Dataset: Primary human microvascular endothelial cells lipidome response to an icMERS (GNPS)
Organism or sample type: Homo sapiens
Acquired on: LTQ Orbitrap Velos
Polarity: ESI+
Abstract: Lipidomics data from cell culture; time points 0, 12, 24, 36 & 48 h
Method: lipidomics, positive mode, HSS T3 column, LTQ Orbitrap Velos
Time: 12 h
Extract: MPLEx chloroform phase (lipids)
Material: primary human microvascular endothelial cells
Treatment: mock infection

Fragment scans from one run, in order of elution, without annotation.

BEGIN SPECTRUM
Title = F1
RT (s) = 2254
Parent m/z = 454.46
# m/z;intensità
123.152;0.024
391.322;0.023
394.347;0.044
408.432;0.020
409.420;0.024
419.457;0.028
422.448;0.054
436.485;0.252
437.405;1.000
END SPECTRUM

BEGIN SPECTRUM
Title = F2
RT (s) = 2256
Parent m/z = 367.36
# m/z;intensità
97.131;0.061
109.132;0.080
123.113;0.105
125.110;0.072
139.090;0.043
149.147;0.073
151.181;0.063
191.212;0.093
205.246;0.051
227.216;0.047
241.190;0.066
255.273;0.065
269.256;0.051
283.295;0.087
291.289;0.060
293.308;0.050
297.283;0.059
311.306;0.130
321.361;0.050
331.361;0.290
349.349;1.000
350.376;0.042
END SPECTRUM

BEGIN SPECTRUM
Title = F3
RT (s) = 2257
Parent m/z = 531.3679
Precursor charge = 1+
# m/z;intensità
228.141;0.053
265.290;0.061
283.109;0.056
349.313;0.061
363.293;0.052
405.470;0.097
418.397;0.101
419.338;0.067
429.450;0.065
459.399;0.129
473.509;0.115
475.192;0.915
476.356;0.055
485.230;0.066
487.411;0.084
495.671;0.145
496.397;0.101
501.286;0.066
503.440;0.061
513.448;1.000
514.450;0.183
522.794;0.085
END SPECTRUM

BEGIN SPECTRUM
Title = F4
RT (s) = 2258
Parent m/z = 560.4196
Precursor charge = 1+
# m/z;intensità
406.385;0.058
415.440;0.051
420.363;0.047
442.402;0.077
473.274;1.000
474.278;0.062
475.483;0.059
476.474;0.065
498.363;0.118
499.419;0.074
500.442;0.120
502.479;0.096
503.580;0.080
504.373;0.140
515.510;0.133
516.725;0.041
517.530;0.050
525.400;0.083
541.669;0.216
542.432;0.522
543.311;0.347
550.873;0.037
END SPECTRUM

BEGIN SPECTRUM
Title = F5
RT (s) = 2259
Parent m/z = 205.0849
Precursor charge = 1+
# m/z;intensità
147.127;0.021
149.053;1.000
164.119;0.021
177.202;0.048
188.162;0.029
END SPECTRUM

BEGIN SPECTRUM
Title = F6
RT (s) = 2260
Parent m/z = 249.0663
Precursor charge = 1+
# m/z;intensità
81.055;0.024
97.123;0.028
123.157;0.257
127.078;0.028
133.063;0.025
135.181;0.027
136.010;0.027
137.183;0.137
149.105;0.179
153.157;0.041
161.169;0.074
165.138;0.195
175.164;0.105
178.200;0.035
179.138;0.151
189.122;0.101
191.187;0.136
203.162;0.159
207.029;0.093
221.224;0.073
231.220;1.000
232.138;0.044
END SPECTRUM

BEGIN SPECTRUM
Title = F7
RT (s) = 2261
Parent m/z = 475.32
# m/z;intensità
95.085;0.021
97.100;0.021
109.101;0.046
123.116;0.040
125.133;0.024
137.133;0.025
151.148;0.021
307.133;0.030
361.192;0.085
362.195;0.744
363.198;0.977
418.257;0.291
419.260;1.000
475.324;0.416
END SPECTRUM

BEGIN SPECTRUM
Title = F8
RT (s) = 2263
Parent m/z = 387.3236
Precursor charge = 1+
# m/z;intensità
149.084;0.020
173.125;0.098
201.162;1.000
219.184;0.081
331.179;0.122
369.276;0.090
370.373;0.330
END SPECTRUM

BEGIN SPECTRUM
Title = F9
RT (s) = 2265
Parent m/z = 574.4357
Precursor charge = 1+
# m/z;intensità
199.207;0.140
227.256;0.065
283.296;0.197
427.362;0.194
461.418;0.076
473.436;0.291
475.573;0.063
487.707;0.060
515.463;0.139
516.549;0.224
517.466;0.174
518.555;0.539
527.204;0.068
528.452;0.075
529.464;0.151
538.607;0.096
539.418;0.190
542.686;0.122
555.537;0.662
556.562;1.000
557.477;0.405
565.563;0.114
END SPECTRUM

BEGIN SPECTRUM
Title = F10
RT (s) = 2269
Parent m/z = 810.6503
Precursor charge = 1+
# m/z;intensità
95.085;0.048
120.966;0.146
124.999;0.037
149.131;0.025
180.991;0.026
184.073;1.000
207.997;0.996
227.200;0.046
302.031;0.026
312.324;0.239
338.340;0.161
339.289;0.078
361.190;0.077
414.016;0.025
417.253;0.078
443.265;0.034
473.314;0.033
603.532;0.314
625.516;0.323
662.792;0.030
785.060;0.026
806.734;0.027
END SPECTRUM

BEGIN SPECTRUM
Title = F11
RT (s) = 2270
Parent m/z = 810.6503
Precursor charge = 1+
# m/z;intensità
312.375;0.025
338.352;0.032
361.299;0.027
417.254;0.121
473.301;1.000
474.037;0.032
499.361;0.124
625.607;0.170
792.680;0.027
END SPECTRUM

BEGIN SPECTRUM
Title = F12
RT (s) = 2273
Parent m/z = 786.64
# m/z;intensità
95.085;0.038
109.101;0.035
133.085;0.077
171.137;0.106
184.073;1.000
207.997;0.059
227.200;0.506
228.202;0.151
255.230;0.055
283.262;0.049
309.277;0.073
310.281;0.036
314.341;0.830
361.191;0.108
362.196;0.178
363.198;0.071
417.249;0.040
418.257;0.119
419.261;0.062
561.410;0.049
562.408;0.035
601.520;0.071
END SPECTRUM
